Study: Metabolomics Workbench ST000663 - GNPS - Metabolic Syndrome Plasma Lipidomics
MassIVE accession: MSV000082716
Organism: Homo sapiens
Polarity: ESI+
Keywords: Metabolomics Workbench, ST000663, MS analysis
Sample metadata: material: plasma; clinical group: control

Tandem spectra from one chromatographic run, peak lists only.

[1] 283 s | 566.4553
peak_mz	104.107	184.074	223.052	224.054	280.121	454.129	509.183	509.202	510.189	566.452
Abund	5	3	5	3	4	7	4	2	23	100

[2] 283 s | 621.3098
peak_mz	223.052	271.206	279.114	335.176	397.062	433.154	453.122	509.184	565.245	621.308
Abund	9	6	8	7	2	4	13	39	24	100

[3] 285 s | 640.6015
peak_mz	336.180	337.183	454.125	455.128	510.188	511.191	566.251	567.254	622.314	623.315
Abund	5	4	7	9	19	32	9	33	6	100

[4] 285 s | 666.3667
peak_mz	223.047	271.205	335.178	433.155	453.123	509.181	509.215	565.242	621.305	666.365
Abund	2	2	3	2	4	12	2	10	96	100

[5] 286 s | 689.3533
peak_mz	69.047	69.054	628.302	629.324	629.346	647.321	647.346	689.345
Abund	16	3	2	27	4	29	5	100

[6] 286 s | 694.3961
peak_mz	74.097	75.998	184.073	509.181	579.512	579.541	621.304	621.338	694.397
Abund	14	1	1	2	3	8	10	2	100

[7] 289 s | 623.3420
peak_mz	223.051	224.056	280.117	336.180	454.125	455.128	510.188	511.190	566.250	567.252
Abund	16	13	13	12	21	24	52	100	20	77

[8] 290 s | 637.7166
peak_mz	223.053	271.206	279.115	335.176	397.060	453.122	509.185	565.246	619.327	621.308
Abund	3	4	4	6	1	9	29	21	1	100

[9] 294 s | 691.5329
peak_mz	184.074	335.128	413.273	629.265	631.294	631.336	649.321	673.469	673.537	691.534
Abund	42	3	3	1	2	3	1	2	5	100

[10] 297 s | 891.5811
peak_mz	219.175	468.217	519.205	524.274	575.259	631.326	687.385	743.449	800.483	891.584
Abund	87	17	42	50	38	100	37	34	16	97

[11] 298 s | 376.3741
peak_mz	89.063	107.073	256.965	274.940	277.214	341.207	341.303	341.323	359.314	359.351
Abund	10	9	44	16	19	32	19	35	20	100

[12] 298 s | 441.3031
peak_mz	172.938	203.063	214.954	216.938	258.941	276.949	320.995	380.961	381.016	441.297
Abund	11	3	5	3	5	4	4	5	5	100

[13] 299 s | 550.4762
peak_mz	88.076	88.113	221.085	281.054	286.109	318.111	335.125	490.259	508.258	533.312
Abund	6	100	6	3	53	11	11	32	14	19

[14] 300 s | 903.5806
peak_mz	219.172	391.285	392.293	552.343	770.512	799.355	850.528	868.556	886.565	903.586
Abund	6	4	5	16	7	5	3	5	8	100

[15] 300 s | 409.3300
peak_mz	71.087	149.023	150.027	151.076	165.089	167.034	168.039	191.109	392.285	409.336
Abund	6	100	52	6	6	14	7	6	59	37

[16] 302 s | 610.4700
peak_mz	165.091	221.082	267.000	355.067	378.757	431.389	490.265	508.268	593.446	610.464
Abund	33	3	8	14	3	100	5	3	21	79

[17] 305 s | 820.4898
peak_mz	184.075	219.176	429.380	588.938	690.436	747.440	761.451	792.483	803.525	820.493
Abund	6	5	5	7	3	4	6	5	4	100

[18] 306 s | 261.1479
peak_mz	98.976	99.978	140.001	141.002	158.998	159.035	178.010
Abund	100	7	13	9	38	14	5

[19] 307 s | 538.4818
peak_mz	85.029	281.049	355.070	377.374	425.341	443.352	461.365	503.376	521.384	538.485
Abund	3	10	5	4	3	9	10	11	26	100

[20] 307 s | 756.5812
peak_mz	175.142	184.075	366.366	483.322	545.506	565.487	697.525	698.541	698.574	699.526
Abund	13	77	23	11	100	17	19	39	10	13

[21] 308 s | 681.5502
peak_mz	331.129	377.090	433.150	468.470	498.485	583.260	621.373	622.480	639.318	681.550
Abund	2	2	5	3	18	3	2	34	13	100

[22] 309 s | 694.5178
peak_mz	448.780	474.473	492.477	579.535	628.393	654.402	654.424	664.976	664.996	694.517
Abund	4	14	14	13	2	3	3	7	2	100

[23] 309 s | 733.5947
peak_mz	184.073	414.297	673.390	675.541	698.568	715.580	733.586
Abund	31	5	1	100	4	2	11

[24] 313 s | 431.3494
peak_mz	88.115	167.075	371.257	431.348
Abund	5	94	33	100

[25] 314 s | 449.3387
peak_mz	59.063	60.067	419.241	449.337
Abund	86	2	21	100

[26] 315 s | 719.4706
peak_mz	184.073	219.174	278.112	484.292	496.273	590.320	646.379	702.450	702.487	719.468
Abund	74	100	4	2	9	2	7	61	3	37

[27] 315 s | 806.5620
peak_mz	184.074	537.346	603.535	606.411	621.433	621.545	650.440	661.469	744.517	806.557
Abund	13	3	8	4	5	12	4	6	2	100

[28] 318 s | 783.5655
peak_mz	184.074	472.784	540.475	664.467	701.992	723.543	724.474	731.526	765.563	783.557
Abund	5	1	4	11	2	52	5	10	3	100

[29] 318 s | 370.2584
peak_mz	118.921	136.932	162.948	180.956	205.064	230.132	240.026	262.252	361.253	370.259
Abund	7	7	32	4	6	6	5	28	32	100

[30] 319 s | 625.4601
peak_mz	153.068	195.078	287.138	429.381	565.433	623.449	625.459
Abund	30	58	15	11	57	10	100

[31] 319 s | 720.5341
peak_mz	184.073	280.267	370.255	461.792	500.482	518.494	650.412	680.441	690.996	720.534
Abund	3	2	2	2	11	8	2	3	8	100

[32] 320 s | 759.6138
peak_mz	184.073	701.560
Abund	29	100

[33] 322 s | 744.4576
peak_mz	163.112	179.106	184.072	219.174	353.363	576.280	632.337	685.399	688.401	727.133
Abund	6	6	8	100	3	3	36	3	28	3

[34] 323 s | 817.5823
peak_mz	163.112	217.159	219.175	260.166	346.177	564.344	632.333	688.396	744.458	782.510
Abund	3	21	100	9	27	93	28	38	24	42

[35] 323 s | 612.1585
peak_mz	207.034	223.066	225.043	267.003	281.050	297.083	299.064	355.072	373.081	595.134
Abund	15	25	7	9	99	72	32	100	11	25

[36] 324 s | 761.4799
peak_mz	184.074	219.175	576.498	632.317	632.339	688.396	701.555	702.543	703.572	744.456
Abund	21	100	10	9	20	47	9	15	8	12

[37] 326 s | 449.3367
peak_mz	59.062	60.041	167.071	168.083	231.143	404.361	431.351	432.338	432.360	449.341
Abund	81	4	48	11	5	10	14	40	100	73

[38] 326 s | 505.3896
peak_mz	59.062	151.073	167.067	177.093	209.085	392.228	427.351	445.372	487.385	505.389
Abund	8	9	20	21	17	28	22	37	8	100

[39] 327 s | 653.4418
peak_mz	117.071	119.086	133.063	525.058	653.436
Abund	3	44	2	3	100

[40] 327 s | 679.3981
peak_mz	59.062	59.067	184.073	185.076
Abund	59	10	100	5

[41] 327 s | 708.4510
peak_mz	88.113	184.074	488.487	488.497	593.509	621.343	678.978	679.008	689.543	708.461
Abund	34	37	18	11	20	36	17	30	9	100

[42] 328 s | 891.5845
peak_mz	219.172	346.177	362.172	564.345	614.517	743.449	782.521	799.514	804.558	891.583
Abund	36	7	7	14	7	8	6	63	21	100

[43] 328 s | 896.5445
peak_mz	429.378	431.350	431.380	432.356	433.353	601.346	633.331	822.502	866.527	896.543
Abund	7	32	7	40	13	52	17	35	8	100

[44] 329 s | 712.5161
peak_mz	59.061	146.983	528.470	529.475	652.467	653.471	710.220
Abund	3	2	21	60	19	100	2

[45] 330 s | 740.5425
peak_mz	88.113	184.072	740.536
Abund	4	32	100

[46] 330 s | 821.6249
peak_mz	184.073	431.340	431.360	478.267	496.367	527.333	638.509	762.479	804.505	804.696
Abund	100	58	66	47	24	25	49	49	45	30

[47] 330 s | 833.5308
peak_mz	179.107	184.071	219.172	592.265	688.487	773.571	775.570	816.457	816.526	833.533
Abund	34	77	41	25	86	39	70	49	22	100

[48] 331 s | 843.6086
peak_mz	187.037	397.298	413.272	453.334	755.541	756.543	756.569	783.476	825.567	843.605
Abund	9	5	9	100	9	19	7	9	6	79

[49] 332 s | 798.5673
peak_mz	86.104	113.134	149.023	167.030	184.072	352.357	352.369	391.286	615.472	798.563
Abund	1	1	3	1	16	1	1	13	2	100

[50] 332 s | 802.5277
peak_mz	146.984	184.072	219.171	502.268	597.484	619.470	743.433	743.458	743.497	802.528
Abund	1	4	2	1	2	11	3	10	2	100

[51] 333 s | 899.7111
peak_mz	187.035	417.413	429.372	430.382	432.333	451.954	452.390	453.333	453.393	711.532
Abund	7	3	28	4	6	3	3	100	84	4

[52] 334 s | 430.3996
peak_mz	149.095	163.112	164.116	165.091	166.093	177.092	191.106	192.112	205.122	402.348
Abund	11	15	12	100	48	12	12	11	12	9

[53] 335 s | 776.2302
peak_mz	281.051	297.083	341.019	355.071	371.102	429.089	445.121	503.104	741.195	776.234
Abund	15	7	16	47	53	25	27	18	16	100

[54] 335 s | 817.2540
peak_mz	59.062	184.078	219.173	233.190	730.537	743.445	817.261
Abund	11	1	4	2	13	3	100

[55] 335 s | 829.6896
peak_mz	184.074	383.331	548.250	551.503	552.506	600.304	710.404	730.536	769.485	811.602
Abund	88	61	15	43	100	25	23	69	37	59

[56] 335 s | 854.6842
peak_mz	149.023	167.034	184.074	261.151	279.160	391.284	408.316	429.371	447.380	854.675
Abund	17	5	4	4	7	100	4	27	5	9

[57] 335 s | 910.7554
peak_mz	141.165	289.179	429.373	447.349	447.385	464.398	752.524	850.459	893.765	910.756
Abund	2	3	100	30	8	4	8	2	11	3

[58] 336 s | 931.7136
peak_mz	469.366	485.303	485.340	485.373	502.328	931.719
Abund	37	28	100	11	4	15

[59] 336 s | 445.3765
peak_mz	81.068	139.074	185.117	186.118	213.187	400.355	417.368	428.354	428.392	445.380
Abund	2	5	10	3	4	36	5	82	4	100

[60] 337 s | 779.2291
peak_mz	281.052	355.072	358.068	373.098	431.086	446.121	506.107	744.199	753.535	779.228
Abund	15	18	18	21	17	16	20	26	15	100

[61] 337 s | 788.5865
peak_mz	184.074	730.535	762.014	788.590
Abund	20	100	1	32

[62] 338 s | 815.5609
peak_mz	184.073	219.174	233.190	440.243	599.509	753.518	756.543	757.562	798.540	815.557
Abund	11	32	16	4	8	12	5	18	6	100

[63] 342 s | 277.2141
peak_mz	57.074	98.977	157.017	158.998	159.031	175.027	179.107	217.037	235.169	277.217
Abund	5	6	8	1	2	1	18	2	100	34

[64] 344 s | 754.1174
peak_mz	125.001	125.007	184.072	725.561
Abund	1	3	100	11

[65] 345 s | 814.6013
peak_mz	184.073	756.553	814.603
Abund	16	100	23

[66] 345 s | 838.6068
peak_mz	184.074	578.522	778.514	780.547	838.613
Abund	18	7	1	100	12

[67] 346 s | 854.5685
peak_mz	184.073	577.520	837.549	854.568
Abund	7	100	14	68

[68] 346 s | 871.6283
peak_mz	88.113	184.075	577.525	611.530	725.557	756.552	756.583	782.558	784.577	813.614
Abund	82	27	53	36	13	100	40	21	45	14

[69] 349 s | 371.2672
peak_mz	111.040	118.920	162.946	180.957	239.137	240.030	264.268	362.262	371.269
Abund	4	3	20	11	8	3	11	32	100

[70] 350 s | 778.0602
peak_mz	125.000	184.072	185.079	186.077	704.564	704.598	756.554	757.551	758.562	770.485
Abund	2	76	10	2	9	2	67	100	41	2

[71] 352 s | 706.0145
peak_mz	86.098	125.000	184.073	185.076	186.077	687.570	703.314
Abund	2	4	100	38	16	5	3

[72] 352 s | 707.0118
peak_mz	86.097	124.999	184.073	185.076	186.078	187.080	688.575	704.306
Abund	2	4	100	35	27	3	4	2

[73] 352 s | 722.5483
peak_mz	184.073	280.261	346.010	362.262	462.794	502.496	520.513	682.456	693.013	722.547
Abund	3	3	2	2	2	12	12	6	11	100

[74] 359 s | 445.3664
peak_mz	97.101	137.059	139.111	151.068	151.080	307.296	399.376	417.370	427.367	445.372
Abund	8	7	7	7	7	7	12	55	28	100

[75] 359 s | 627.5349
peak_mz	184.071	341.289	341.310	592.521
Abund	25	52	100	68

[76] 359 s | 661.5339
peak_mz	264.269	280.260	502.498	520.510	600.489	643.518	643.543	661.531
Abund	9	5	43	100	9	9	2	46

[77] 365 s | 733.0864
peak_mz	86.098	125.000	184.073	496.341	730.198
Abund	3	5	100	1	3

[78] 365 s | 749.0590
peak_mz	165.087	184.076	184.086	186.079	528.519	732.534	749.060
Abund	9	41	7	9	4	9	100

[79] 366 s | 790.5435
peak_mz	184.073	369.353	404.388	605.547	649.517	732.551	756.559
Abund	19	11	5	1	5	100	2

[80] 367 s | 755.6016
peak_mz	125.000	146.982	184.073	549.485	550.490	571.467	572.473	695.449	696.465	755.601
Abund	1	2	45	2	4	3	13	1	19	100

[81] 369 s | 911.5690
peak_mz	283.018	430.093	717.581	787.520	810.593	825.587	829.550	875.536	911.558
Abund	8	1	6	2	6	2	20	6	100

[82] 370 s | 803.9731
peak_mz	184.073	185.076	413.266	782.568	783.570	784.572
Abund	52	4	2	100	89	5

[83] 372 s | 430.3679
peak_mz	108.083	136.075	161.061	164.070	166.086	178.081	189.089	402.358	430.369
Abund	1	10	3	59	18	5	6	6	100

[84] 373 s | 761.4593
peak_mz	86.098	125.000	184.073	185.076	186.078	187.082	758.571	759.135
Abund	2	5	100	32	19	2	4	2

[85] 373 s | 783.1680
peak_mz	86.098	125.000	166.063	184.073	185.076	496.340	526.329	780.052
Abund	3	7	1	100	3	2	1	5

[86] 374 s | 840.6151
peak_mz	184.073	496.337	502.330	655.566	782.567
Abund	21	3	2	2	100

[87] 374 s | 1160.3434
peak_mz	184.075	721.468	758.565	759.567	770.581	780.548	782.568	783.569	804.545	1160.338
Abund	9	5	86	13	10	100	41	10	40	64

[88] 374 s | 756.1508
peak_mz	125.000	184.074	185.071	737.583
Abund	4	100	5	3

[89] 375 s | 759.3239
peak_mz	86.098	125.000	184.073	185.076	496.340	756.132	757.130
Abund	3	7	100	12	2	2	3

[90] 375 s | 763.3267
peak_mz	86.097	125.001	127.004	184.073	185.076	186.077	187.078	758.533	759.564	759.592
Abund	4	4	3	100	46	30	10	8	32	13

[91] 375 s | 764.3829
peak_mz	124.997	133.102	184.073	185.080	186.082	187.075	579.535	581.505	621.495	623.501
Abund	1	1	4	1	3	2	100	2	3	84

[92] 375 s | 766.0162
peak_mz	184.074	386.281	579.531	580.460	580.536	581.527	623.500	624.508	758.576	759.563
Abund	8	2	14	2	100	1	4	57	5	4

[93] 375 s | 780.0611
peak_mz	184.073	185.076	758.567	759.571	760.575
Abund	50	5	91	100	28

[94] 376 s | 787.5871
peak_mz	184.073	185.076	186.079	187.085	758.557	760.570	782.568	785.098	785.572	787.587
Abund	20	9	5	3	12	6	19	2	5	100

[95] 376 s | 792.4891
peak_mz	184.073	185.075	758.568	759.574	782.563	783.570	784.578
Abund	40	1	100	8	23	30	18

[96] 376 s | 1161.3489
peak_mz	184.073	758.565	759.578	780.556	781.546	782.567	783.569	804.560	805.554	1161.338
Abund	12	59	10	8	6	100	5	5	3	7

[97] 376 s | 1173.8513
peak_mz	184.075	758.569	759.571	781.544	782.572	783.568	805.544	808.570	808.596	1173.851
Abund	10	46	16	8	100	38	8	9	9	27

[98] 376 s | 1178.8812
peak_mz	184.072	758.567	759.573	782.568	783.570	784.587	808.583	1178.889
Abund	8	61	20	100	44	1	5	1

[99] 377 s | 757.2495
peak_mz	86.094	124.998	184.072	185.083	496.339
Abund	3	2	100	2	3

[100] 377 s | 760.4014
peak_mz	86.098	125.000	184.073	185.076	186.077	757.132	758.132
Abund	2	5	100	21	5	1	2
